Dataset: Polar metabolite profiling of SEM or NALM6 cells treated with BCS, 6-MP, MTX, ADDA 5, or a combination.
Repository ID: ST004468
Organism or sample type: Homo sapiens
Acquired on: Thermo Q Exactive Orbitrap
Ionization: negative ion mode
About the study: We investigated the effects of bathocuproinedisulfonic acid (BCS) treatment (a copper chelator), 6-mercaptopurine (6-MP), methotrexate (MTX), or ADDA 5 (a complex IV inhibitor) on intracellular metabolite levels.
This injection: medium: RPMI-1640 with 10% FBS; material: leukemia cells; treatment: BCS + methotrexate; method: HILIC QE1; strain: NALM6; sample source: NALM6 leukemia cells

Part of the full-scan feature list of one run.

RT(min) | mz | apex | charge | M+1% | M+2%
3.25 | 641.945 | 1.3e7 | 1 | 24 | 13
3.25 | 259.984 | 3.8e8 | - | - | -
3.25 | 260.991 | 6.0e7 | 1 | 9 | 6
3.25 | 140.982 | 1.7e7 | - | - | -
3.28 | 138.020 | 2.8e7 | - | - | -
3.28 | 123.009 | 1.4e7 | - | - | -
3.28 | 138.002 | 9.0e6 | - | - | -
3.28 | 181.992 | 7.6e6 | - | - | -
3.30 | 394.992 | 1.1e7 | - | - | -
3.30 | 625.950 | 9.5e6 | - | - | -
3.31 | 257.982 | 2.9e9 | 1 | 15 | 7
3.31 | 138.986 | 4.2e8 | 1 | 7 | -
3.31 | 229.987 | 1.7e8 | 1 | 11 | 15
3.31 | 169.992 | 1.4e8 | 1 | 6 | -
3.31 | 273.977 | 6.0e7 | - | - | -
3.31 | 275.980 | 6.0e7 | - | - | -
3.31 | 122.991 | 5.2e7 | 1 | 7 | 24
3.31 | 303.975 | 4.6e7 | - | - | -
3.31 | 232.974 | 4.0e7 | 1 | 6 | 8
3.31 | 168.984 | 3.6e7 | - | - | -
3.31 | 205.987 | 3.3e7 | 1 | 10 | 8
3.31 | 233.982 | 2.4e7 | - | - | -
3.31 | 200.018 | 2.4e7 | 1 | 11 | -
3.31 | 260.988 | 2.2e7 | - | - | -
3.31 | 245.982 | 2.1e7 | - | - | -
3.31 | 107.991 | 2.0e7 | - | - | -
3.31 | 242.982 | 1.9e7 | 1 | 10 | -
3.31 | 261.981 | 1.9e7 | - | - | -
3.31 | 142.963 | 1.8e7 | - | - | -
3.31 | 227.005 | 1.7e7 | - | - | -
3.31 | 199.010 | 1.6e7 | - | - | -
3.31 | 217.987 | 1.5e7 | - | - | -
3.31 | 213.992 | 1.4e7 | - | - | -
3.31 | 228.013 | 1.3e7 | 1 | 13 | -
3.31 | 216.979 | 1.2e7 | - | - | -
3.31 | 111.994 | 9.7e6 | - | - | -
3.31 | 172.023 | 8.4e6 | - | - | -
3.31 | 230.982 | 8.3e6 | - | - | -
3.31 | 203.995 | 7.9e6 | - | - | -
3.31 | 204.979 | 7.8e6 | - | - | -
3.31 | 244.974 | 7.7e6 | - | - | -
3.31 | 112.987 | 7.5e6 | - | - | -
3.33 | 306.986 | 6.3e8 | 1 | 12 | 8
3.33 | 790.939 | 2.0e8 | 1 | 33 | 21
3.33 | 350.976 | 1.4e8 | 1 | 15 | 7
3.33 | 276.988 | 3.5e7 | 1 | 3 | 11
3.33 | 155.000 | 2.7e7 | - | - | -
3.33 | 397.964 | 2.6e7 | - | - | -
3.33 | 245.972 | 2.3e7 | 1 | 9 | 7
3.33 | 155.993 | 2.3e7 | - | - | -
3.33 | 292.965 | 2.2e7 | - | - | -
3.33 | 338.958 | 1.7e7 | 1 | 19 | -
3.33 | 193.008 | 1.1e7 | - | - | -
3.33 | 123.999 | 1.1e7 | - | - | -
3.33 | 106.996 | 9.9e6 | - | - | -
3.33 | 394.944 | 9.3e6 | - | - | -
3.33 | 182.010 | 8.3e6 | - | - | -
3.33 | 301.012 | 7.5e6 | - | - | -
3.36 | 213.982 | 2.2e7 | - | - | -
3.38 | 625.950 | 1.0e7 | 1 | 22 | 14
3.47 | 351.979 | 2.5e7 | 1 | 9 | -
3.47 | 257.996 | 2.2e7 | 1 | 13 | -
3.47 | 242.982 | 1.9e7 | - | - | -
3.47 | 257.971 | 1.8e7 | - | - | -
3.47 | 231.983 | 1.7e7 | 1 | 11 | -
3.47 | 227.005 | 1.7e7 | - | - | -
3.47 | 228.013 | 1.4e7 | - | - | -
3.47 | 244.973 | 1.1e7 | - | - | -
3.47 | 257.964 | 1.1e7 | - | - | -
3.47 | 230.982 | 1.0e7 | - | - | -
3.47 | 229.959 | 7.8e6 | - | - | -
3.49 | 153.997 | 4.8e8 | - | - | -
3.49 | 184.961 | 3.2e7 | - | - | -
3.49 | 154.963 | 2.3e7 | - | - | -
3.49 | 217.987 | 1.5e7 | - | - | -
3.49 | 213.992 | 1.4e7 | - | - | -
3.49 | 142.963 | 1.0e7 | - | - | -
3.52 | 257.982 | 3.4e9 | 1 | 14 | 11
3.52 | 197.987 | 1.8e8 | 1 | 8 | -
3.52 | 110.991 | 1.6e8 | - | - | -
3.52 | 152.989 | 1.2e8 | - | - | -
3.52 | 273.977 | 6.7e7 | - | - | -
3.52 | 275.980 | 6.7e7 | - | - | -
3.52 | 122.991 | 5.2e7 | 1 | 6 | -
3.52 | 232.974 | 4.7e7 | 1 | 8 | -
3.52 | 233.982 | 3.2e7 | - | - | -
3.52 | 199.010 | 2.0e7 | - | - | -
3.52 | 107.991 | 1.6e7 | - | - | -
3.52 | 126.968 | 1.1e7 | - | - | -
3.52 | 172.023 | 1.1e7 | - | - | -
3.52 | 112.987 | 9.1e6 | - | - | -
3.52 | 201.992 | 8.0e6 | - | - | -
3.52 | 82.996 | 7.3e6 | - | - | -
3.54 | 394.965 | 2.2e9 | 1 | 16 | 8
3.54 | 306.986 | 6.3e8 | 1 | 12 | 9
3.54 | 229.987 | 1.9e8 | 1 | 12 | 16
3.54 | 350.976 | 1.6e8 | - | - | -
3.54 | 426.938 | 1.1e8 | 1 | 14 | 13
3.54 | 276.988 | 3.5e7 | 1 | 5 | -
3.54 | 352.971 | 1.3e7 | - | - | -
3.54 | 410.960 | 1.3e7 | - | - | -
3.54 | 338.958 | 8.2e6 | - | - | -
3.55 | 790.939 | 3.2e8 | 1 | 34 | 23
3.55 | 169.992 | 1.7e8 | 1 | 6 | -
3.55 | 303.975 | 5.5e7 | 1 | 14 | 10
3.55 | 196.979 | 4.4e7 | - | - | -
3.55 | 168.984 | 3.0e7 | - | - | -
3.55 | 200.018 | 2.6e7 | - | - | -
3.55 | 245.982 | 2.4e7 | - | - | -
3.55 | 140.982 | 2.1e7 | - | - | -
3.55 | 155.993 | 2.1e7 | - | - | -
3.55 | 129.019 | 1.5e7 | - | - | -
3.55 | 245.972 | 1.4e7 | - | - | -
3.55 | 216.979 | 1.4e7 | - | - | -
3.55 | 106.996 | 1.2e7 | - | - | -
3.55 | 641.945 | 1.1e7 | 1 | 32 | -
3.55 | 193.008 | 1.1e7 | - | - | -
3.55 | 204.979 | 9.3e6 | - | - | -
3.55 | 203.995 | 8.9e6 | - | - | -
3.55 | 261.974 | 8.4e6 | - | - | -
3.55 | 215.995 | 8.2e6 | - | - | -
3.55 | 228.979 | 7.9e6 | - | - | -
3.55 | 87.884 | 7.8e6 | - | - | -
3.55 | 171.015 | 7.6e6 | - | - | -
3.57 | 260.993 | 3.1e7 | 1 | 20 | 11
3.57 | 261.981 | 2.3e7 | - | - | -
3.57 | 394.987 | 1.2e7 | - | - | -
3.57 | 625.950 | 9.5e6 | 1 | 22 | -
3.57 | 277.996 | 9.0e6 | - | - | -
3.63 | 257.982 | 3.1e9 | 1 | 15 | 10
3.63 | 306.986 | 5.3e8 | - | - | -
3.63 | 229.987 | 1.9e8 | 1 | 12 | 16
3.63 | 350.976 | 1.3e8 | - | - | -
3.63 | 275.980 | 6.4e7 | - | - | -
3.63 | 273.977 | 6.4e7 | 1 | 13 | -
3.63 | 303.975 | 5.2e7 | - | - | -
3.63 | 232.974 | 4.5e7 | - | - | -
3.63 | 233.982 | 2.8e7 | - | - | -
3.63 | 245.982 | 2.2e7 | - | - | -
3.63 | 242.982 | 2.1e7 | - | - | -
3.63 | 228.013 | 1.4e7 | - | - | -
3.68 | 232.974 | 3.2e7 | - | - | -
3.68 | 233.982 | 2.0e7 | - | - | -
3.70 | 426.938 | 4.6e7 | 1 | 17 | -
3.70 | 276.988 | 2.0e7 | - | - | -
3.70 | 245.972 | 8.8e6 | - | - | -
3.76 | 350.976 | 1.6e8 | 1 | 14 | 9
3.76 | 228.013 | 1.8e7 | 1 | 12 | -
3.76 | 184.961 | 1.2e7 | - | - | -
3.76 | 258.000 | 1.1e7 | - | - | -
3.76 | 111.994 | 1.0e7 | - | - | -
3.76 | 199.983 | 8.1e6 | - | - | -
3.76 | 112.987 | 7.5e6 | - | - | -
3.78 | 138.986 | 5.1e8 | 1 | 6 | 4
3.78 | 169.992 | 1.6e8 | 1 | 7 | -
3.78 | 205.987 | 4.1e7 | - | - | -
3.78 | 138.020 | 3.1e7 | 1 | 8 | -
3.78 | 168.984 | 2.9e7 | - | - | -
3.78 | 200.018 | 2.9e7 | 1 | 15 | -
3.78 | 155.000 | 2.3e7 | - | - | -
3.78 | 217.987 | 2.2e7 | - | - | -
3.78 | 257.971 | 2.2e7 | - | - | -
3.78 | 213.992 | 1.6e7 | - | - | -
3.78 | 394.939 | 1.3e7 | - | - | -
3.78 | 394.944 | 1.3e7 | - | - | -
3.78 | 216.979 | 1.3e7 | - | - | -
3.78 | 124.994 | 1.2e7 | - | - | -
3.78 | 204.979 | 1.2e7 | - | - | -
3.78 | 394.992 | 1.1e7 | 1 | 16 | -
3.78 | 172.023 | 1.1e7 | - | - | -
3.78 | 201.002 | 8.6e6 | - | - | -
3.78 | 203.995 | 8.5e6 | - | - | -
3.78 | 215.995 | 7.4e6 | - | - | -
3.78 | 301.012 | 7.2e6 | - | - | -
3.78 | 212.984 | 7.2e6 | - | - | -
3.80 | 306.986 | 6.1e8 | 1 | 12 | 8
3.80 | 275.980 | 7.4e7 | - | - | -
3.80 | 273.977 | 7.1e7 | - | - | -
3.80 | 303.975 | 6.2e7 | 1 | 16 | 10
3.80 | 232.974 | 4.8e7 | - | - | -
3.80 | 276.988 | 3.5e7 | 1 | 5 | -
3.80 | 233.982 | 3.1e7 | - | - | -
3.80 | 245.982 | 2.5e7 | - | - | -
3.80 | 244.973 | 1.0e7 | - | - | -
3.81 | 257.982 | 3.7e9 | 1 | 13 | 10
3.81 | 394.965 | 2.2e9 | 1 | 16 | 8
3.81 | 229.987 | 2.0e8 | 1 | 12 | 16
3.81 | 260.993 | 3.2e7 | - | - | -
3.81 | 261.981 | 2.6e7 | - | - | -
3.81 | 242.982 | 2.5e7 | 1 | 8 | -
3.81 | 227.005 | 2.1e7 | - | - | -
3.81 | 230.982 | 1.1e7 | - | - | -
3.89 | 350.976 | 1.1e8 | 1 | 15 | 9
4.00 | 229.987 | 2.0e8 | - | - | -
4.00 | 233.982 | 3.0e7 | 1 | 15 | -
4.00 | 257.996 | 2.5e7 | - | - | -
4.00 | 227.005 | 2.1e7 | 1 | 12 | -
4.00 | 257.964 | 1.3e7 | - | - | -
4.00 | 230.982 | 1.0e7 | - | - | -
4.00 | 275.973 | 8.2e6 | - | - | -
